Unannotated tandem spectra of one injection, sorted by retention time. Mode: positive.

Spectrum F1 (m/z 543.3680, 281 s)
59.063 : 1.8
71.063 : 22.7
508.315 : 1.7
508.334 : 8.7
543.371 : 100.0

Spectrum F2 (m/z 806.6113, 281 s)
184.070 : 1.3
184.080 : 2.9
413.269 : 3.5
414.255 : 2.5
414.277 : 1.0
415.261 : 5.1
415.294 : 2.3
495.301 : 100.0
603.505 : 3.7
603.530 : 6.0
603.549 : 3.1
621.463 : 2.8
621.486 : 9.6
621.546 : 2.5
623.477 : 1.9
728.823 : 2.7
788.494 : 2.8
788.532 : 7.1
806.616 : 29.2

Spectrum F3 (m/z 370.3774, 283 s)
59.063 : 40.4
60.047 : 0.7
71.086 : 0.6
88.115 : 1.2
173.127 : 1.3
201.960 : 2.4
219.173 : 0.7
282.312 : 10.3
296.342 : 2.1
298.305 : 1.2
312.328 : 27.8
325.338 : 1.3
335.324 : 0.7
335.335 : 3.5
352.345 : 2.7
352.389 : 14.6
353.333 : 2.3
353.351 : 4.7
370.380 : 100.0

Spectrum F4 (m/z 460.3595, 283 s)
95.085 : 1.3
97.099 : 1.0
159.065 : 36.0
267.263 : 1.7
267.278 : 2.1
301.121 : 1.8
302.151 : 2.3
348.294 : 4.4
359.114 : 1.0
372.329 : 1.0
383.317 : 87.8
400.352 : 2.1
425.367 : 1.6
443.359 : 1.1
460.361 : 100.0

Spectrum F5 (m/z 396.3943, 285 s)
59.063 : 66.8
88.111 : 1.0
118.093 : 0.8
127.091 : 0.9
254.279 : 6.1
282.316 : 3.4
284.332 : 0.9
295.211 : 1.8
336.348 : 0.9
338.339 : 5.8
361.365 : 1.5
363.347 : 2.0
364.325 : 1.5
378.383 : 5.0
378.409 : 11.5
379.286 : 4.5
379.359 : 6.7
396.400 : 100.0

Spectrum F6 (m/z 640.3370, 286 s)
223.053 : 2.2
224.055 : 1.1
281.125 : 1.4
284.318 : 1.0
302.147 : 1.1
303.151 : 1.0
336.181 : 2.4
398.064 : 1.2
454.122 : 2.5
455.116 : 1.3
455.133 : 1.8
510.188 : 7.5
511.193 : 11.1
566.248 : 7.0
567.252 : 10.8
599.428 : 12.2
622.317 : 7.6
623.315 : 100.0
623.498 : 1.8
640.342 : 20.6

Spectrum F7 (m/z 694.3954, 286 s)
74.097 : 3.5
302.139 : 1.7
302.155 : 1.1
407.264 : 1.2
413.277 : 2.0
414.259 : 1.7
414.270 : 1.3
415.280 : 3.4
416.283 : 3.2
579.537 : 100.0
677.521 : 5.5
694.403 : 87.7

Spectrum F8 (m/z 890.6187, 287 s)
270.316 : 90.6
506.233 : 1.2
705.674 : 1.4
873.500 : 1.7
890.614 : 100.0

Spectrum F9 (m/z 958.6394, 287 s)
271.208 : 2.1
335.185 : 3.0
338.346 : 3.6
338.380 : 5.7
509.175 : 6.6
565.212 : 2.6
565.241 : 10.2
621.310 : 100.0
663.447 : 1.2
896.780 : 1.9
958.642 : 69.7

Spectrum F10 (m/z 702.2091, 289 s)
149.023 : 7.1
184.069 : 7.9
207.030 : 8.3
223.061 : 6.9
267.001 : 9.5
267.014 : 6.3
281.051 : 25.2
284.320 : 7.8
284.339 : 9.8
297.095 : 10.0
310.341 : 8.2
312.333 : 6.8
312.357 : 6.1
315.100 : 8.2
326.384 : 8.4
339.283 : 6.4
341.021 : 28.9
355.072 : 67.3
371.101 : 100.0
377.342 : 9.0
391.279 : 20.6
419.263 : 9.5
429.068 : 8.0
429.090 : 56.0
445.117 : 65.1
644.289 : 8.8
651.115 : 8.9
667.175 : 15.0

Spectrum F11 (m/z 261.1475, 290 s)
98.975 : 100.0
99.976 : 5.8
140.006 : 65.1
141.010 : 6.9
158.999 : 36.8
159.026 : 36.8
220.103 : 8.7

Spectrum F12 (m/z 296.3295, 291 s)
121.028 : 3.5
149.024 : 100.0
205.086 : 16.9
279.160 : 20.9
296.333 : 24.7

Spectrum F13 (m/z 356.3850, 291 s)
55.058 : 0.9
57.074 : 0.9
59.066 : 0.8
69.072 : 0.9
83.091 : 0.8
88.111 : 1.0
95.087 : 0.9
135.115 : 0.8
150.138 : 0.7
227.132 : 0.6
238.226 : 0.6
254.259 : 1.1
285.302 : 3.0
286.277 : 0.8
286.306 : 3.0
303.309 : 1.1
304.302 : 2.5
310.342 : 0.5
321.272 : 1.2
322.317 : 4.6
338.351 : 6.2
338.378 : 14.5
339.290 : 0.8
339.345 : 40.5
356.385 : 100.0

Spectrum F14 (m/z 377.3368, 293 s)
59.066 : 1.0
98.978 : 0.8
149.023 : 2.8
217.056 : 5.7
219.070 : 1.5
256.964 : 22.4
261.035 : 3.5
261.044 : 3.1
316.889 : 3.1
317.013 : 1.4
342.309 : 4.8
360.369 : 4.8
377.340 : 100.0

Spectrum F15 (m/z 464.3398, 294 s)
59.063 : 10.7
71.087 : 3.2
74.071 : 2.4
74.097 : 100.0
85.105 : 3.2
88.114 : 11.4
127.093 : 6.3
135.113 : 4.1
149.025 : 9.7
167.030 : 3.6
197.094 : 5.9
255.288 : 7.5
256.299 : 4.5
282.312 : 5.9
296.299 : 3.6
343.002 : 7.4
381.224 : 2.7
391.291 : 4.2
406.385 : 9.4
417.334 : 2.9
419.312 : 25.2
423.383 : 18.8
431.095 : 4.4
432.371 : 5.8
446.390 : 22.3
446.409 : 13.9
447.097 : 8.9
447.409 : 85.5

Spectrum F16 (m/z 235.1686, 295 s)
57.077 : 5.5
77.040 : 1.8
123.048 : 2.2
163.082 : 3.9
179.107 : 14.7
218.111 : 4.5
219.137 : 3.0
235.168 : 100.0

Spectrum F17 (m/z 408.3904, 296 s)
59.065 : 1.7
71.088 : 3.8
113.133 : 3.4
125.100 : 1.0
130.105 : 1.0
130.154 : 1.5
149.024 : 100.0
167.034 : 13.0
195.124 : 1.4
261.151 : 3.5
279.159 : 11.2
284.330 : 1.3
298.314 : 1.6
373.317 : 1.7
390.034 : 1.9
391.206 : 1.0
391.284 : 85.3
391.345 : 1.3
391.376 : 1.5

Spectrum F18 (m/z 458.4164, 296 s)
59.061 : 0.7
88.111 : 3.7
88.119 : 2.1
101.052 : 1.2
111.044 : 1.8
129.054 : 3.6
133.090 : 2.7
135.129 : 2.0
139.112 : 1.4
171.032 : 2.3
171.115 : 0.8
174.151 : 3.8
315.173 : 6.1
315.184 : 3.1
325.321 : 9.9
398.296 : 6.9
405.373 : 3.5
423.360 : 4.6
423.392 : 12.3
423.410 : 3.5
440.435 : 9.1
441.332 : 7.8
441.352 : 9.1
441.385 : 19.1
441.404 : 9.7
458.415 : 100.0

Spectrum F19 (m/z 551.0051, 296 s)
58.071 : 2.0
140.142 : 6.4
494.932 : 4.0
494.948 : 1.3
509.316 : 2.7
510.316 : 11.4
510.333 : 2.0
549.241 : 3.5
551.003 : 100.0

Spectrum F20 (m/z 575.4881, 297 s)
88.114 : 66.9
89.115 : 12.1
149.024 : 10.5
150.028 : 4.2
205.086 : 6.7
206.085 : 4.8
279.158 : 11.6
280.161 : 12.1
292.195 : 3.9
297.333 : 3.7
368.355 : 2.4
445.381 : 3.3
487.326 : 3.7
515.343 : 7.0
540.452 : 2.4
557.428 : 3.9
558.462 : 100.0

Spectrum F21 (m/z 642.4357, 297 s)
105.071 : 11.0
385.293 : 6.0
503.342 : 1.1
505.350 : 7.1
519.327 : 2.5
625.407 : 100.0
642.433 : 64.7

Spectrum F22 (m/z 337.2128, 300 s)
57.074 : 2.1
59.063 : 100.0
71.088 : 2.1
81.073 : 3.6
85.104 : 1.5
95.086 : 3.6
97.102 : 2.2
109.100 : 1.5
123.117 : 2.2
256.966 : 1.3
267.272 : 5.3
279.094 : 4.6
319.338 : 5.7
337.212 : 63.1

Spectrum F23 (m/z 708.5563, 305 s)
88.115 : 3.3
184.071 : 1.5
184.077 : 0.6
227.201 : 18.7
262.256 : 2.3
317.108 : 1.3
318.108 : 2.7
318.292 : 1.5
339.298 : 0.8
356.401 : 1.2
357.390 : 4.6
382.437 : 1.7
429.229 : 1.3
430.234 : 2.8
430.253 : 3.4
523.451 : 1.0
523.467 : 3.2
593.513 : 2.6
593.556 : 0.5
610.469 : 1.6
646.413 : 2.2
673.429 : 0.6
690.406 : 0.6
691.442 : 5.0
708.565 : 100.0

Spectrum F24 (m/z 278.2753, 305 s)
65.039 : 1.6
93.036 : 1.8
98.977 : 8.4
103.035 : 1.3
121.030 : 6.5
123.082 : 1.7
149.024 : 100.0
149.051 : 1.1
151.077 : 1.1
158.014 : 20.4
205.083 : 15.4
218.074 : 4.1
219.051 : 1.8
236.141 : 1.4
236.184 : 1.9
243.158 : 1.9
261.237 : 4.9
261.257 : 1.5
278.278 : 2.3

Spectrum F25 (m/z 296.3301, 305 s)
121.029 : 3.3
149.023 : 100.0
205.085 : 19.0
279.159 : 20.1
296.332 : 34.8

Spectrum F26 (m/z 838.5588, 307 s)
337.274 : 1.6
339.289 : 100.0
384.051 : 1.1
385.273 : 67.4
387.288 : 1.5
649.524 : 3.7
785.518 : 3.3
803.519 : 12.8
821.530 : 40.2
838.554 : 53.9

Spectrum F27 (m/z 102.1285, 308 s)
53.007 : 1.3
58.069 : 2.1
60.048 : 100.0
60.084 : 24.5
61.071 : 1.7
74.098 : 1.3
84.083 : 3.2
102.128 : 76.0

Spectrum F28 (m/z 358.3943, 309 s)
57.072 : 0.6
58.066 : 0.9
100.113 : 0.7
152.057 : 0.8
254.283 : 3.7
256.300 : 8.1
256.963 : 1.8
272.294 : 7.6
338.376 : 2.7
339.371 : 0.7
340.310 : 1.1
340.384 : 60.4
341.093 : 11.4
341.233 : 0.8
341.267 : 0.7
341.361 : 5.3
358.392 : 100.0

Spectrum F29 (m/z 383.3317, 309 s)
81.070 : 1.6
95.087 : 1.1
107.086 : 0.9
109.098 : 0.8
121.109 : 0.9
131.088 : 0.8
135.116 : 0.6
145.103 : 1.2
147.081 : 0.6
157.105 : 0.7
171.116 : 0.6
177.166 : 0.6
191.181 : 1.2
213.169 : 0.7
223.069 : 0.5
247.237 : 1.0
285.262 : 0.6
300.189 : 0.6
301.142 : 31.7
323.210 : 0.7
323.238 : 0.7
338.997 : 1.0
365.313 : 0.9
365.330 : 0.7
365.402 : 1.6
366.337 : 0.7
366.378 : 4.3
383.330 : 100.0

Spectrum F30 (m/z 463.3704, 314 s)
59.063 : 0.8
73.087 : 0.6
88.112 : 4.9
102.131 : 1.5
137.095 : 0.8
149.045 : 0.9
149.091 : 0.7
256.260 : 1.4
256.273 : 0.9
277.121 : 0.6
301.147 : 2.2
325.040 : 0.6
338.339 : 2.2
342.012 : 2.9
361.297 : 1.0
376.341 : 0.7
404.414 : 1.4
430.076 : 1.9
445.416 : 1.5
463.369 : 100.0

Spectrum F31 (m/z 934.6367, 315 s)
415.174 : 3.7
471.236 : 5.2
527.296 : 9.4
563.229 : 2.4
581.238 : 5.0
583.358 : 1.9
599.490 : 0.5
619.278 : 1.6
619.305 : 0.7
637.297 : 8.4
639.427 : 2.1
675.354 : 4.7
693.360 : 11.0
731.413 : 8.6
749.419 : 22.3
787.474 : 2.2
805.493 : 6.4
843.542 : 0.8
861.542 : 2.0
899.596 : 1.1
917.606 : 0.9
934.638 : 100.0

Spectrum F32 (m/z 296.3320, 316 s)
121.029 : 3.1
149.023 : 100.0
205.086 : 16.7
279.157 : 16.5
296.331 : 30.2

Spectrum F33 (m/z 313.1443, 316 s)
57.072 : 7.5
91.055 : 85.7
149.023 : 100.0
205.088 : 30.8
263.237 : 5.6
283.315 : 13.8
295.316 : 8.1
296.307 : 12.8
311.351 : 5.3
313.141 : 56.7

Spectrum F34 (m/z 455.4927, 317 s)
59.066 : 2.2
87.108 : 1.1
88.113 : 23.9
116.108 : 1.5
175.020 : 1.5
177.129 : 1.9
284.298 : 8.5
301.129 : 2.0
301.144 : 2.7
302.141 : 2.0
368.391 : 100.0
412.938 : 1.7
413.258 : 4.6
413.275 : 3.2
414.270 : 75.3
437.429 : 8.1
437.478 : 2.4
438.376 : 4.2
438.435 : 3.6
455.492 : 46.5

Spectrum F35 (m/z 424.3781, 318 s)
59.064 : 1.6
85.066 : 0.8
88.115 : 0.7
113.061 : 1.0
149.022 : 0.9
239.151 : 1.5
254.281 : 2.2
280.302 : 1.0
282.314 : 17.8
298.304 : 2.1
312.326 : 4.1
312.357 : 0.8
323.217 : 1.0
336.313 : 0.8
364.395 : 6.6
366.359 : 0.9
366.375 : 3.1
368.314 : 0.6
371.367 : 0.9
382.365 : 3.9
406.375 : 0.6
406.400 : 1.1
406.430 : 0.9
406.449 : 1.5
407.329 : 2.3
407.386 : 3.0
424.382 : 100.0

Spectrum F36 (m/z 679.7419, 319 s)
184.074 : 1.9
312.362 : 1.8
340.357 : 100.0
368.387 : 1.3

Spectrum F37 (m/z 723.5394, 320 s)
312.358 : 1.4
500.483 : 0.6
518.493 : 0.6
540.476 : 15.2
663.441 : 0.7
664.461 : 24.2
721.208 : 0.6
723.537 : 100.0

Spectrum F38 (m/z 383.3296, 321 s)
69.072 : 1.3
83.088 : 1.2
97.101 : 1.2
111.117 : 1.3
135.119 : 1.1
139.115 : 1.2
149.134 : 1.3
198.184 : 1.1
268.269 : 1.0
296.293 : 1.2
301.142 : 10.0
331.336 : 4.8
349.347 : 10.9
365.204 : 1.1
366.373 : 100.0
383.330 : 47.2

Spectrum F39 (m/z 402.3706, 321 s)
69.071 : 4.4
81.077 : 2.8
95.089 : 3.0
121.097 : 2.2
135.117 : 4.2
147.117 : 6.2
149.134 : 3.3
159.118 : 3.9
161.133 : 4.8
175.148 : 2.3
179.185 : 3.2
201.169 : 3.4
203.174 : 3.6
215.181 : 4.5
217.193 : 2.3
229.197 : 3.6
243.209 : 4.8
255.213 : 3.3
271.242 : 2.5
285.254 : 6.6
301.135 : 8.9
340.351 : 3.8
341.361 : 14.8
342.365 : 31.5
367.339 : 100.0
384.374 : 11.0
385.164 : 3.3
385.339 : 6.9

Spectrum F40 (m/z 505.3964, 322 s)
59.065 : 17.9
191.090 : 2.6
313.364 : 3.3
363.336 : 1.8
376.210 : 2.7
404.328 : 0.9
464.342 : 8.0
488.324 : 2.1
505.400 : 100.0

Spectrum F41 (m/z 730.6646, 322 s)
149.020 : 4.5
184.071 : 3.6
279.157 : 5.4
284.332 : 7.8
312.361 : 100.0
313.361 : 2.1
339.286 : 10.4
339.377 : 2.1
340.346 : 2.2
340.362 : 1.3
340.394 : 71.1
390.375 : 4.0
391.282 : 28.5
391.358 : 3.5
730.661 : 36.0

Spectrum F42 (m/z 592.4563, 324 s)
276.156 : 2.6
278.173 : 2.8
281.094 : 1.1
304.146 : 1.5
312.362 : 61.3
313.366 : 100.0
314.369 : 62.4
322.172 : 2.1
505.482 : 1.2
575.361 : 1.6
592.459 : 14.4

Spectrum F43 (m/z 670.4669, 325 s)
119.085 : 14.3
129.054 : 1.1
267.268 : 3.5
312.356 : 1.2
385.299 : 2.2
413.325 : 7.8
515.381 : 4.4
519.362 : 4.7
533.386 : 15.5
653.439 : 100.0
670.464 : 71.2

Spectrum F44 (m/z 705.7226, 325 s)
125.002 : 2.8
184.073 : 100.0
185.077 : 14.3
312.361 : 14.5
313.365 : 19.4
314.368 : 10.8
340.360 : 36.9
349.338 : 2.6
349.358 : 3.8
366.372 : 48.7
703.285 : 2.5
705.717 : 36.7

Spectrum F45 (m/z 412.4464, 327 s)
59.062 : 3.6
69.072 : 2.0
97.103 : 3.1
112.112 : 3.3
137.132 : 1.8
282.311 : 7.3
324.328 : 8.5
338.360 : 5.8
352.351 : 11.1
394.381 : 3.9
394.439 : 100.0
395.278 : 6.3
395.372 : 3.1
395.400 : 41.1

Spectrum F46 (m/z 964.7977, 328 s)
312.362 : 49.3
675.554 : 3.2
964.799 : 100.0

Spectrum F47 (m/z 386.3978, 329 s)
71.087 : 0.8
74.102 : 0.7
113.059 : 1.0
144.139 : 2.4
158.151 : 2.0
280.300 : 7.2
282.317 : 10.9
282.344 : 2.6
298.307 : 7.3
298.325 : 1.1
326.325 : 1.6
326.348 : 3.4
345.351 : 1.3
368.352 : 28.0
368.385 : 3.7
369.120 : 1.3
369.315 : 1.3
369.387 : 6.5
386.394 : 100.0

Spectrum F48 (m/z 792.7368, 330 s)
184.077 : 2.8
310.261 : 1.2
310.274 : 2.6
312.362 : 100.0
313.368 : 1.5
326.374 : 2.3
339.298 : 2.4
368.375 : 1.4
385.279 : 13.1
408.245 : 1.9
413.267 : 2.4
552.273 : 4.4
601.503 : 5.7
601.537 : 2.8
602.514 : 2.3
602.532 : 1.5
603.526 : 41.5
605.559 : 2.8
606.546 : 4.2
607.560 : 22.9
651.525 : 2.4
705.514 : 2.6
733.409 : 4.6
734.575 : 3.6
774.510 : 2.8
775.529 : 5.3
775.555 : 1.4
792.743 : 52.3

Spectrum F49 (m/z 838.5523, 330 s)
326.380 : 3.8
339.295 : 3.0
385.277 : 2.9
391.335 : 1.9
469.312 : 4.0
469.337 : 3.6
470.325 : 2.6
471.323 : 3.5
495.408 : 14.0
511.401 : 1.8
561.515 : 14.5
578.551 : 2.7
649.519 : 71.1
651.524 : 8.4
652.535 : 5.5
652.558 : 2.4
653.519 : 7.5
653.544 : 27.1
662.405 : 11.5
680.417 : 5.0
696.422 : 2.7
751.440 : 2.2
751.489 : 4.2
780.522 : 5.3
804.540 : 19.6
821.532 : 13.2
821.563 : 4.2
838.544 : 100.0

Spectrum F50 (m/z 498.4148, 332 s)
109.103 : 2.0
121.105 : 1.2
123.076 : 1.5
137.095 : 6.6
145.110 : 2.7
147.083 : 1.8
165.090 : 73.6
193.085 : 22.9
211.096 : 29.0
312.352 : 2.0
326.402 : 2.0
368.356 : 1.4
372.957 : 3.5
382.406 : 1.5
390.990 : 1.1
411.391 : 1.1
438.328 : 1.6
440.448 : 2.3
449.385 : 1.2
453.412 : 1.8
461.914 : 1.6
463.340 : 1.2
463.378 : 100.0
466.448 : 1.6
481.379 : 7.6
481.418 : 1.6
481.519 : 1.2
498.415 : 60.1

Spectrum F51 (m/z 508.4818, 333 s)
59.061 : 8.0
238.140 : 2.3
282.311 : 4.9
312.372 : 2.6
323.096 : 1.3
354.373 : 5.5
367.270 : 1.4
490.417 : 7.3
490.469 : 12.2
491.277 : 4.9
491.436 : 21.2
508.489 : 100.0

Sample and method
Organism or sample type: Mus musculus
Time: 24 weeks of age
Strain: C57BL/6
Treatment: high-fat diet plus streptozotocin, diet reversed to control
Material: dorsal root ganglia
Data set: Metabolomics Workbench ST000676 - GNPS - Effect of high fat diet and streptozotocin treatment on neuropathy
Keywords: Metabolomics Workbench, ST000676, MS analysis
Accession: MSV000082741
